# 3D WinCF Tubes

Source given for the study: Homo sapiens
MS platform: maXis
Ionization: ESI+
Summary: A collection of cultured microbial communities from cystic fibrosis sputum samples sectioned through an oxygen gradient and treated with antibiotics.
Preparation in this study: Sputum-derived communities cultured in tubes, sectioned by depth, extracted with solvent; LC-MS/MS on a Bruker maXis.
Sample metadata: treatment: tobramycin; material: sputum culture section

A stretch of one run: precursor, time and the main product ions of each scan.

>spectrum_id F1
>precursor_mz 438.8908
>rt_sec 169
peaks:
86.0979[686]
110.0702[999]
127.0337[401]
127.0865[362]
145.0675[423]
152.0846[434]
153.0676[357]
155.0813[626]
169.1117[373]
171.0764[615]
175.1132[357]
182.0810[362]
185.1058[412]
193.1038[395]
199.0661[373]
209.1643[637]
212.1384[549]
215.1140[966]
218.1891[423]
240.1381[412]
240.1733[362]
247.2847[362]
261.1322[763]
266.1378[362]
268.1638[357]
275.1290[390]
282.1195[741]
286.0838[401]
299.1958[395]
312.1649[478]
317.6779[587]
325.0621[373]
351.1291[368]
353.2214[450]
371.1790[373]
411.2436[384]

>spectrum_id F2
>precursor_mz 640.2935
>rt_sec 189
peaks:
78.8719[137]
99.0891[134]
101.0738[152]
102.0535[208]
127.0853[175]
129.1056[130]
156.0824[141]
161.0956[157]
167.0844[134]
176.0616[155]
181.0659[168]
197.0938[132]
209.0495[155]
217.0965[132]
229.1558[999]
237.1002[164]
241.0972[134]
242.0426[143]
242.1106[184]
258.1166[143]
266.1138[148]
283.0993[143]
286.1333[141]
303.2181[150]
333.1653[132]
336.1290[141]
344.1245[190]
349.1430[139]
389.1872[170]
397.2027[170]
407.1972[403]
408.1988[197]
411.7300[139]
412.1504[213]
456.1640[134]
546.2576[139]

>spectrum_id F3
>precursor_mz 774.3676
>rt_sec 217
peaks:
110.0689[106]
136.0795[108]
138.0553[103]
148.0660[111]
183.1519[237]
199.0772[100]
203.1012[999]
209.0952[131]
211.1476[233]
227.1107[132]
229.1253[118]
270.1805[315]
272.1341[202]
280.1652[144]
288.0640[108]
290.1342[317]
298.1744[449]
299.1801[258]
336.1323[100]
360.0877[118]
370.1685[134]
372.1520[170]
373.1627[168]
374.1566[150]
388.2288[100]
457.2437[132]
485.2430[134]
486.2594[113]
500.2810[212]
544.2769[122]
554.2607[198]
555.2617[118]
572.2791[343]
622.7640[106]
723.7769[106]
771.4096[126]

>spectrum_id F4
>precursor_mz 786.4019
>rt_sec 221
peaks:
99.0397[94]
115.0822[107]
155.0798[138]
156.0790[143]
162.1874[97]
168.0880[104]
189.0673[106]
195.0951[118]
202.0474[109]
203.1008[171]
215.1443[111]
233.1540[111]
237.1319[107]
259.1140[121]
263.1066[109]
267.7279[94]
275.1292[94]
281.1692[111]
285.1332[91]
300.1580[999]
301.1611[153]
325.2093[94]
331.0823[96]
346.1224[96]
350.1391[112]
356.1584[163]
360.1032[92]
413.2319[97]
424.7671[107]
469.2523[139]
471.2413[96]
483.2027[133]
571.1539[91]
580.1727[116]
585.3120[121]
768.4781[94]

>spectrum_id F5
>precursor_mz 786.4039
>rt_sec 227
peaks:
101.0758[125]
163.0771[110]
183.1496[181]
184.1793[105]
203.1014[183]
204.1095[112]
209.0867[129]
211.1470[100]
229.1164[98]
237.0828[127]
242.8627[129]
272.1761[102]
279.9873[105]
300.1569[999]
301.1608[428]
304.1983[100]
346.1629[95]
374.1758[183]
386.2457[132]
407.1845[100]
423.1829[98]
459.2736[135]
487.2521[178]
487.2899[97]
510.2874[112]
510.3173[125]
535.3754[113]
551.1698[95]
572.2420[103]
584.2949[120]
615.3752[108]
628.7812[137]
671.4360[97]
738.2291[98]
750.2897[102]
766.7959[124]

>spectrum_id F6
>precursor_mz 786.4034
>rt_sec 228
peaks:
84.0128[93]
86.0604[107]
120.0871[96]
129.1023[93]
165.1371[130]
188.0735[131]
198.1443[104]
203.1013[239]
204.0867[107]
211.1432[142]
217.0830[95]
237.0674[93]
249.0789[115]
277.1132[103]
297.1540[98]
300.1559[999]
301.1570[226]
302.1664[101]
318.1448[98]
320.1242[92]
367.2348[109]
374.1712[212]
384.0569[107]
426.1976[111]
435.1534[92]
438.3231[128]
482.2806[123]
487.2550[160]
510.2878[153]
541.4219[93]
585.2989[103]
589.5366[92]
613.3793[93]
658.3580[115]
688.3740[100]
786.4060[136]

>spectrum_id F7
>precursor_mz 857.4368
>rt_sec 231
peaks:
86.0927[152]
144.0612[140]
151.0122[127]
156.0863[120]
163.1074[130]
187.1069[177]
196.1570[142]
211.1468[157]
215.1343[125]
227.1051[159]
242.7231[147]
265.1642[174]
295.1925[164]
308.2052[120]
328.1766[155]
357.2416[125]
371.1949[999]
371.9911[130]
372.1947[187]
374.1784[127]
410.9917[125]
415.2097[135]
438.7102[127]
475.2822[140]
485.2054[127]
507.8831[167]
549.6723[145]
566.2913[122]
577.2788[152]
581.3429[137]
582.3247[135]
587.1306[140]
678.6764[137]
821.1182[125]
853.8083[127]
857.4271[212]

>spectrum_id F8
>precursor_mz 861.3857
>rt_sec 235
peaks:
116.0695[132]
120.0654[134]
136.0726[130]
229.1194[153]
230.0803[146]
313.0508[132]
317.1227[199]
353.0351[132]
353.1434[127]
357.1893[148]
371.1942[222]
378.2206[160]
430.4147[139]
432.2808[120]
455.1963[146]
488.2011[143]
508.2330[132]
546.2295[118]
559.6585[194]
613.5914[134]
631.5807[116]
655.7720[116]
677.4140[118]
704.2891[125]
773.6588[150]
777.4232[139]
780.7411[116]
791.0728[127]
822.1047[132]
845.8643[120]
855.9246[136]
856.7977[127]
857.2045[153]
857.4224[148]
859.4412[183]
861.3835[999]

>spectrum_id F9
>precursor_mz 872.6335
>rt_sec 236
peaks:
121.0848[204]
131.0508[225]
145.0963[211]
149.1081[280]
215.1578[191]
229.1526[208]
237.0737[204]
316.1641[187]
353.1509[204]
568.2833[235]
662.0842[194]
663.2867[187]
699.1341[256]
716.0651[208]
753.8606[184]
768.5475[211]
785.4696[327]
807.4771[198]
828.6037[259]
843.3688[256]
843.8826[184]
846.7319[204]
857.9789[225]
861.1085[314]
861.3885[259]
861.8611[204]
867.6131[211]
868.3403[201]
869.8746[232]
870.6077[256]
870.6605[256]
871.0535[232]
872.6334[999]

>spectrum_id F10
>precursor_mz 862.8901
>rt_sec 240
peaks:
101.9812[152]
115.0353[147]
159.0916[171]
215.1403[190]
244.1532[147]
417.1973[140]
506.2185[142]
566.1387[135]
611.1075[130]
634.0661[135]
676.5453[147]
677.2900[125]
698.2724[144]
707.3259[154]
712.6437[171]
745.6309[183]
768.3438[161]
770.7535[132]
813.7876[149]
828.4092[159]
839.1370[193]
843.1841[152]
843.8596[173]
848.8271[183]
849.6497[159]
853.1298[137]
857.1233[142]
858.6662[130]
858.7594[142]
860.5778[245]
860.8945[486]
861.1345[999]
861.2689[130]
862.9008[132]

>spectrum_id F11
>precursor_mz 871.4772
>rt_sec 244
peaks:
86.0974[180]
136.0704[133]
167.0433[153]
191.0817[194]
274.0884[142]
326.2031[148]
368.1675[139]
443.2427[310]
459.9715[220]
482.0805[177]
552.9029[203]
574.1127[148]
576.2581[130]
621.2180[127]
628.1935[125]
628.8170[142]
719.1379[162]
724.8691[162]
735.8173[153]
739.4128[139]
754.5651[127]
755.3979[136]
787.9677[171]
809.3312[156]
843.1036[191]
851.8533[125]
852.1376[148]
860.3449[133]
861.8848[165]
867.3708[191]
868.3923[133]
869.2679[130]
869.6321[197]
869.8633[162]
869.9053[258]
871.4788[999]

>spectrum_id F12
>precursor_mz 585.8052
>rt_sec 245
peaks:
120.0958[159]
127.0448[147]
132.1042[159]
167.1254[134]
183.1447[149]
185.1246[154]
187.1016[152]
188.1019[132]
200.0545[139]
203.1025[174]
207.1081[164]
211.0920[144]
233.1632[154]
247.1940[137]
256.1497[162]
261.1657[149]
263.1128[219]
269.1281[147]
283.1426[147]
293.1266[134]
300.1244[139]
300.1577[999]
301.1066[137]
302.1492[144]
302.2011[139]
323.1189[196]
388.6519[154]
400.2224[244]
407.0601[164]
449.1010[154]
465.2430[147]
496.2761[154]
511.2577[142]
536.2357[186]
548.2411[142]
584.2303[425]

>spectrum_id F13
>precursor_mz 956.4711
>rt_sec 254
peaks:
86.0937[104]
227.1051[345]
241.1682[134]
275.1753[117]
299.1783[113]
302.1512[970]
303.1549[292]
312.1550[168]
326.1728[827]
327.1715[337]
328.1645[185]
329.1825[121]
344.1946[164]
388.4603[101]
399.1741[115]
401.2140[153]
402.2249[104]
427.2092[152]
441.2065[120]
524.2390[166]
542.2462[126]
543.2441[144]
552.4308[115]
556.2634[201]
557.2646[128]
611.2747[128]
627.3174[806]
628.3245[292]
637.3177[207]
655.3292[999]
655.6960[107]
656.3292[528]
657.3259[142]
752.3757[158]
938.4721[123]
956.4714[243]

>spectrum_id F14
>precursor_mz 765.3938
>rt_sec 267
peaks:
129.1013[92]
153.0641[87]
155.0850[145]
171.1145[78]
174.1022[97]
177.0100[96]
187.1129[118]
195.1204[75]
203.0633[84]
205.0937[73]
223.0732[110]
226.1532[336]
229.1078[81]
254.1466[138]
255.1014[80]
256.1331[108]
302.1517[999]
303.1539[180]
304.1523[168]
334.0952[90]
365.1805[276]
366.1797[87]
371.2026[96]
390.1473[73]
420.1671[93]
430.1556[96]
433.1540[77]
436.2572[120]
439.2986[78]
464.2454[128]
508.7538[81]
518.2421[73]
520.1970[93]
555.2928[144]
557.2891[92]
598.9289[78]

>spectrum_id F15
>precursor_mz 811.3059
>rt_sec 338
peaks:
80.9474[94]
168.0313[96]
177.0388[112]
184.0737[112]
185.0760[130]
228.1335[107]
244.0910[112]
247.1409[130]
274.0651[121]
298.2128[141]
326.2280[116]
335.9467[155]
355.2421[96]
399.2613[146]
409.1613[199]
409.2087[96]
410.1733[139]
425.1353[999]
425.2097[105]
426.1408[412]
426.2390[123]
427.1916[150]
444.8901[141]
470.0878[94]
485.9549[119]
490.1443[146]
493.9099[125]
538.1987[119]
585.9275[125]
601.9917[94]
622.9033[139]
626.1074[112]
636.8871[105]
656.9841[139]
659.3963[105]
767.4236[125]

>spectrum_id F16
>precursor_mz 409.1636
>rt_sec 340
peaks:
84.0803[87]
91.0510[64]
92.0629[68]
93.0651[62]
102.0897[77]
107.0834[85]
116.0482[63]
117.0526[92]
118.0720[90]
120.0764[64]
123.1123[92]
144.0401[84]
145.0988[80]
158.9857[73]
161.1284[114]
163.0345[80]
172.0385[96]
173.0388[66]
173.9998[80]
186.0944[73]
190.0521[123]
193.1565[66]
205.1903[68]
224.1193[97]
241.9839[72]
243.2069[68]
245.1825[93]
286.1210[81]
289.1044[102]
304.1813[62]
335.1385[63]
336.1000[90]
352.1321[85]
359.2438[67]
367.2490[70]
409.1646[999]

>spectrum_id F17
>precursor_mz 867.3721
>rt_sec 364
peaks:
133.0632[23]
140.0689[21]
176.0666[24]
230.2459[24]
276.3072[26]
359.3638[31]
437.1880[68]
438.1986[34]
453.1676[999]
453.9745[21]
454.1704[222]
455.1672[121]
456.1761[24]
457.0501[23]

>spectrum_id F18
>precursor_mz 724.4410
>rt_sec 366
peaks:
96.0145[51]
143.1609[44]
146.1446[49]
150.1415[41]
176.0642[36]
184.0744[125]
244.9755[36]
245.0112[48]
278.9273[47]
282.2805[31]
298.2232[43]
309.1765[42]
309.2010[47]
313.3175[102]
372.0222[43]
383.7574[43]
432.9673[32]
437.1932[999]
437.2747[53]
437.4168[33]
438.1973[193]
440.2025[36]
453.1752[43]
498.9725[40]
509.0356[32]
547.0151[44]
588.3071[46]
593.1739[39]
594.3154[40]
595.3336[44]
603.1044[54]
642.4629[32]
650.7476[44]
655.1514[45]
659.3710[36]
714.4704[56]

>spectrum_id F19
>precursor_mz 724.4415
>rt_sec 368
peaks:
92.9636[57]
122.1042[66]
129.9020[84]
184.0748[52]
212.0321[57]
240.1353[53]
246.9319[49]
278.0552[49]
279.2730[57]
283.9699[49]
285.1704[69]
291.1870[51]
307.2191[67]
312.1549[68]
313.1813[60]
313.3226[138]
314.2657[51]
314.3010[57]
314.3292[57]
387.1101[65]
415.2146[53]
437.1971[999]
437.2467[107]
438.2008[225]
438.8090[50]
439.1933[106]
440.2071[71]
458.2896[57]
481.8932[62]
492.7626[55]
502.0415[49]
569.0707[51]
645.6467[52]
679.0560[51]
704.4430[55]
712.4322[52]

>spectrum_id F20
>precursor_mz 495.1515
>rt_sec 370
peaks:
98.9704[74]
98.9862[124]
135.0011[124]
150.9292[107]
156.9842[83]
159.0783[135]
168.0647[102]
173.0227[107]
176.0667[102]
184.0723[353]
225.0455[81]
247.0628[98]
254.8660[126]
287.9056[104]
300.9549[91]
301.3758[102]
304.0180[96]
320.2884[100]
322.3083[107]
324.2276[124]
325.9156[87]
327.9284[120]
328.8830[98]
332.8677[155]
341.1292[70]
352.9192[91]
363.1346[74]
384.9809[128]
412.0202[100]
433.9313[94]
435.3113[85]
437.1927[999]
437.5330[70]
438.1955[518]
446.9847[126]
453.1701[94]

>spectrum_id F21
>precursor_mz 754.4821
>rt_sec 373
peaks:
123.1143[93]
132.9876[80]
140.9455[80]
149.0740[115]
162.0531[110]
164.0100[88]
184.0730[259]
249.1856[75]
283.8421[80]
296.9370[100]
325.7289[78]
337.2703[83]
349.0943[83]
351.1810[75]
361.2769[95]
365.3082[93]
390.3388[80]
415.1085[102]
426.0540[98]
437.1950[999]
438.1971[739]
439.2108[103]
449.1641[85]
453.1710[137]
462.3019[82]
475.1783[120]
477.1997[78]
521.9745[95]
551.3702[78]
571.2531[105]
573.1694[77]
614.5565[85]
652.4772[80]
717.3311[87]
720.5664[78]
738.5474[73]

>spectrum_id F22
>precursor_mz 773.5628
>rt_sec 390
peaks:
117.0891[147]
123.1144[117]
135.0012[94]
139.0101[126]
142.1234[121]
164.0102[140]
168.9939[133]
176.0669[126]
184.0726[999]
200.8568[105]
219.1329[131]
284.1909[94]
305.0347[128]
314.9390[112]
327.2343[89]
335.0621[89]
337.2744[110]
337.3036[119]
371.1640[89]
402.2063[135]
418.1888[149]
444.1738[142]
460.2661[117]
483.2597[103]
484.2303[121]
591.5350[92]
599.9698[103]
603.5588[105]
611.2946[94]
623.0625[101]
632.5757[103]
641.0884[133]
649.0046[92]
655.2738[92]
685.0204[128]
723.2165[96]

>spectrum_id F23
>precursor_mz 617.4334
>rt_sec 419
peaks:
89.0589[70]
129.0921[86]
133.0863[95]
138.0578[89]
162.0507[70]
168.0675[86]
177.1044[79]
191.0433[116]
204.0359[80]
216.8846[92]
221.1384[119]
265.0319[94]
273.2234[100]
286.3194[70]
305.1528[101]
314.1740[73]
341.3051[999]
342.3126[384]
343.3190[73]
374.2652[73]
387.1607[73]
392.2464[83]
415.2630[83]
447.1910[95]
452.9685[101]
455.1160[73]
460.2959[79]
461.2858[77]
481.2603[77]
498.2802[71]
534.2450[83]
566.3195[80]
570.3040[95]
584.3192[80]
613.3359[80]
615.4250[74]

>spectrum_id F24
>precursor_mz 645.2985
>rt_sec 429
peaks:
95.0837[104]
110.0690[105]
141.0896[70]
142.9469[76]
152.1136[119]
207.8641[85]
209.1011[88]
242.2869[62]
243.2904[85]
257.1880[62]
286.9909[999]
287.9952[130]
288.9860[77]
289.8923[82]
305.0067[73]
317.0695[81]
317.2182[74]
325.2056[74]
328.6848[65]
329.2401[74]
349.2340[74]
350.2394[73]
358.9535[73]
403.0755[67]
424.1240[62]
437.2047[70]
437.2421[67]
465.2365[684]
466.2357[381]
467.3292[85]
468.7570[79]
494.1927[77]
496.3294[63]
529.9344[88]
629.4893[79]
645.3019[158]

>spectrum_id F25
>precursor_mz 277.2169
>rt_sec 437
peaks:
92.0667[61]
95.0798[62]
101.0498[55]
105.0696[65]
107.0225[57]
115.8512[25]
121.0289[245]
122.0281[59]
141.0778[42]
146.9579[49]
147.0833[24]
149.0236[999]
149.0501[53]
150.0259[222]
150.9439[38]
151.0172[47]
158.9806[52]
159.1260[39]
160.1130[45]
170.9946[61]
178.0771[48]
191.0895[78]
194.0968[60]
197.0714[55]
203.0771[30]
205.1113[54]
216.0948[63]

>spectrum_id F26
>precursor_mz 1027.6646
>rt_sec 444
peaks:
87.0998[46]
104.1078[89]
140.0688[41]
182.0888[53]
295.1274[51]
301.9380[50]
412.2657[47]
482.2670[34]
487.2826[90]
524.3732[171]
525.3800[46]
526.4660[50]
527.3192[47]
546.3519[999]
547.3563[332]
548.3497[72]
562.3270[41]
564.2991[64]
568.3105[34]
599.1068[38]
661.1523[35]
690.2783[56]
694.2322[38]
697.5095[43]
733.4019[38]
745.2386[46]
782.5803[34]
794.5527[43]
802.5630[43]
810.7210[34]
823.5515[41]
826.4691[38]
899.2252[38]
964.3413[44]
971.6577[44]
1027.6511[34]

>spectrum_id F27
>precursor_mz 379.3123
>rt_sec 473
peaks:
159.1210[48]
165.9915[44]
182.0830[289]
183.0641[18]
183.0856[75]
183.1071[46]
184.0771[34]
189.0509[41]
194.0857[34]
195.0938[48]
196.0987[48]
205.0677[41]
205.7686[23]
209.1097[24]
213.1157[42]
214.0948[37]
233.1115[33]
239.8732[55]
243.0455[28]
262.1368[34]
264.2666[29]
268.9000[60]
279.2361[55]
288.2734[32]
296.2935[41]
307.2221[38]
321.2280[27]
336.3257[21]
337.1829[36]
377.3563[42]
379.3110[999]

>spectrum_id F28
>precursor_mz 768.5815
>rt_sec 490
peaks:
83.1025[58]
86.0951[92]
111.1184[46]
112.9088[47]
125.0008[108]
146.9806[75]
168.0364[56]
173.0883[48]
184.0718[999]
185.0732[131]
186.0753[58]
195.0013[48]
238.1461[56]
299.0544[48]
339.2850[63]
367.1497[49]
394.8883[50]
504.3462[61]
507.4095[60]
511.0242[48]
563.5387[48]
564.5476[63]
573.4861[55]
577.5181[94]
578.5195[96]
579.5371[49]
581.5331[50]
592.7026[59]
604.5576[53]
624.4969[48]
627.5342[49]
629.5479[83]
673.6270[49]
709.5095[71]
710.5195[100]
756.5558[77]

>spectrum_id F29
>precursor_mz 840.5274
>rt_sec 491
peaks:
112.0803[114]
128.0799[123]
165.0836[115]
184.0732[999]
188.0191[123]
204.0897[169]
213.1593[128]
216.1269[114]
221.0762[132]
237.1472[117]
265.2904[108]
313.2632[126]
366.1404[222]
424.2223[110]
553.5759[115]
572.2945[137]
577.5194[279]
578.5177[161]
579.5441[110]
580.5280[180]
599.4994[123]
601.4993[132]
632.5853[108]
641.3900[136]
653.5661[112]
655.4902[123]
684.5467[119]
703.4928[123]
713.4664[108]
723.5061[110]
779.6141[114]
782.5682[275]
782.6420[139]
783.5042[110]
783.5689[125]
784.5753[136]

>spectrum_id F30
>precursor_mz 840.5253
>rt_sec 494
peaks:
96.0866[113]
146.9796[157]
149.0935[135]
184.0749[999]
185.0740[129]
186.0751[147]
204.0856[121]
207.9964[113]
218.1627[131]
275.9737[107]
283.1360[107]
295.1483[135]
484.3742[109]
552.5005[113]
577.5175[408]
578.5157[141]
579.5299[151]
580.5197[115]
653.5290[109]
655.5766[185]
659.5255[125]
667.5219[115]
673.2657[123]
678.4905[149]
699.5859[121]
723.4833[235]
724.4927[155]
725.4681[131]
753.1127[111]
756.5516[113]
780.5688[111]
782.5763[406]
783.5749[157]
784.5768[191]
836.6187[119]
838.5457[109]

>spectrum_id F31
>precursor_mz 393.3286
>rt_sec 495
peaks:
81.0799[127]
91.0548[103]
103.0540[120]
105.0737[70]
134.0628[85]
149.0232[136]
158.0797[182]
169.0740[107]
180.1043[79]
182.0853[96]
183.0884[127]
183.1099[164]
184.0745[120]
184.1039[105]
185.0843[75]
189.1658[112]
195.0965[138]
197.0994[114]
209.0754[81]
226.0966[81]
237.9899[79]
246.1889[145]
254.1146[127]
258.1581[75]
260.2448[156]
263.1840[105]
264.2758[175]
267.2955[151]
283.0994[162]
289.2667[81]
324.3245[101]
338.2864[120]
376.3250[101]
391.2274[75]
393.3262[999]

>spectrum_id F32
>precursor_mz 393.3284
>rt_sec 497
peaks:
98.9763[65]
124.9984[107]
131.1326[122]
149.0230[248]
152.0522[52]
154.0688[198]
158.0569[87]
165.1679[163]
182.0821[107]
183.0828[135]
184.0681[111]
185.0840[118]
191.1062[135]
195.0909[91]
195.1199[83]
197.1047[139]
198.9706[124]
216.1238[152]
254.1365[74]
264.2633[133]
265.2784[124]
267.9423[85]
280.2599[83]
285.1765[74]
293.2082[91]
296.1052[141]
296.1873[122]
306.2332[98]
308.2995[85]
343.0187[76]
363.2746[141]
368.2776[133]
375.0761[115]
391.3565[81]
393.3267[999]

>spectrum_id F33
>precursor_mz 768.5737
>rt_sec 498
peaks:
81.0690[62]
95.0846[58]
111.1163[69]
120.9644[143]
123.1121[60]
124.9362[65]
146.9803[102]
164.0048[92]
184.0729[999]
185.0767[92]
195.0033[50]
216.1560[57]
265.2581[52]
275.2014[54]
298.1611[52]
342.3545[67]
399.1180[50]
431.8301[57]
439.3434[62]
455.3656[53]
505.3418[58]
549.8262[50]
564.5548[59]
572.5413[51]
577.5186[82]
578.5106[57]
605.5603[68]
627.5364[53]
628.5483[51]
629.5455[67]
659.5898[53]
696.3243[55]
707.5066[76]
712.5355[61]
764.6030[51]
768.5746[70]

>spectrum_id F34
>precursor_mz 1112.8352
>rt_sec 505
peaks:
184.0760[212]
366.1255[142]
421.2383[102]
521.0347[89]
546.3452[85]
550.4835[104]
617.5215[104]
619.1577[100]
685.0765[76]
689.6262[89]
697.5364[112]
718.4920[85]
723.4860[205]
725.5586[80]
729.5478[95]
734.5658[95]
738.4553[85]
757.5593[80]
760.6481[89]
781.6114[89]
782.0056[99]
782.5655[999]
782.6541[100]
782.9081[83]
783.5685[565]
783.7227[95]
784.5855[136]
785.5791[150]
788.4744[91]
833.5884[87]
840.5186[89]
874.5468[123]
874.5938[104]
907.0637[78]
943.5661[99]
1006.7182[104]

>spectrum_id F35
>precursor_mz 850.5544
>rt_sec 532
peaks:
118.0243[81]
125.9604[67]
137.1356[69]
142.9135[65]
184.0735[999]
185.0751[103]
204.0887[92]
249.1793[59]
279.2159[56]
433.3019[60]
465.3799[60]
479.3471[65]
483.1803[59]
539.3979[68]
560.2554[64]
571.3765[59]
577.5241[68]
589.5153[59]
590.5167[62]
591.5073[107]
648.3251[61]
651.6750[80]
662.6218[93]
724.5282[69]
760.3028[61]
761.5969[70]
782.5746[195]
783.5966[78]
788.5315[106]
788.5886[59]
790.5522[67]
792.5732[115]
793.4668[103]
794.5888[64]
807.9937[86]
846.5459[67]

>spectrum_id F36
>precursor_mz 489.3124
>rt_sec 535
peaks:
85.0618[83]
93.0668[88]
107.9498[96]
124.0755[96]
135.0748[110]
142.0165[99]
168.1753[74]
201.0733[74]
202.0498[96]
211.9302[77]
222.1886[69]
225.0571[94]
255.1228[74]
269.1310[99]
310.2674[67]
317.2567[88]
321.3272[61]
324.2737[86]
324.2987[74]
326.2706[67]
339.2039[62]
340.1565[103]
342.3009[77]
355.3915[115]
356.4115[83]
363.1767[79]
364.1821[94]
406.1297[126]
426.4025[66]
438.2145[66]
459.3145[77]
486.1119[67]
486.3777[98]
487.3224[81]
487.3574[125]
489.3119[999]

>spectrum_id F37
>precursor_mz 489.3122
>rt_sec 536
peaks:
99.0791[88]
119.0849[70]
124.0734[113]
138.0740[71]
156.0764[88]
165.1013[70]
185.0624[106]
192.0633[55]
201.0425[53]
204.1776[123]
224.1100[116]
255.2182[66]
265.0541[61]
267.0807[57]
290.2171[68]
303.9589[91]
305.1314[45]
333.2375[63]
337.2812[63]
337.8510[78]
346.2847[43]
355.0920[85]
363.1689[78]
405.3412[76]
424.3120[57]
425.3649[42]
444.3316[90]
445.3343[58]
449.2946[76]
486.2744[52]
486.4279[66]
487.3424[91]
489.3099[999]

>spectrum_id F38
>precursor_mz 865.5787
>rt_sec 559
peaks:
64.9230[141]
86.0899[143]
104.1100[141]
151.1515[191]
164.0176[168]
183.7856[161]
184.0743[999]
221.1382[141]
233.1569[153]
250.2569[146]
264.2620[146]
267.2733[163]
269.0139[153]
279.2360[186]
283.0155[191]
283.9928[173]
293.2083[153]
339.2629[151]
426.3783[178]
463.3326[138]
504.3370[161]
505.3509[146]
603.5343[407]
605.5538[369]
606.6093[228]
611.4757[158]
623.5233[153]
624.4916[163]
627.5305[168]
636.7916[151]
723.4722[188]
727.6165[143]
782.5571[188]
804.5682[141]
810.5127[173]
862.6048[146]

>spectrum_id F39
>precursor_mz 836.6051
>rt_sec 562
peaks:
76.0898[53]
86.0992[74]
104.1040[121]
126.0565[53]
146.9801[91]
184.0732[999]
187.1153[59]
206.0654[60]
242.1261[64]
248.2423[59]
256.1848[65]
267.0063[57]
283.9964[54]
423.3098[65]
537.4889[57]
538.5587[53]
575.5102[57]
577.5226[125]
578.5154[72]
579.5312[62]
594.6160[56]
609.4330[55]
652.5250[89]
655.5687[86]
659.4499[55]
723.4942[54]
726.2879[54]
774.5791[56]
776.5233[57]
776.5963[65]
777.5352[71]
832.5833[57]
833.6503[92]
834.5764[59]
834.5908[56]
834.6136[88]

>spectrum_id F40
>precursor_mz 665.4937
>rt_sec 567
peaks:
97.1063[71]
98.9900[90]
109.0991[108]
111.1141[103]
117.0932[111]
133.0818[92]
172.1114[85]
173.1352[116]
184.0742[71]
186.0696[98]
189.1627[78]
200.0486[70]
210.1139[81]
247.2625[82]
252.2701[122]
267.1910[103]
275.1979[76]
285.2032[71]
299.0884[97]
313.2836[84]
314.2896[95]
341.1985[87]
380.2484[81]
387.1638[92]
398.2604[103]
409.2541[92]
525.4268[90]
526.4616[71]
537.4419[85]
551.3262[112]
591.5070[71]
601.4789[71]
642.0336[100]
662.4563[71]
663.4739[119]
665.4935[999]
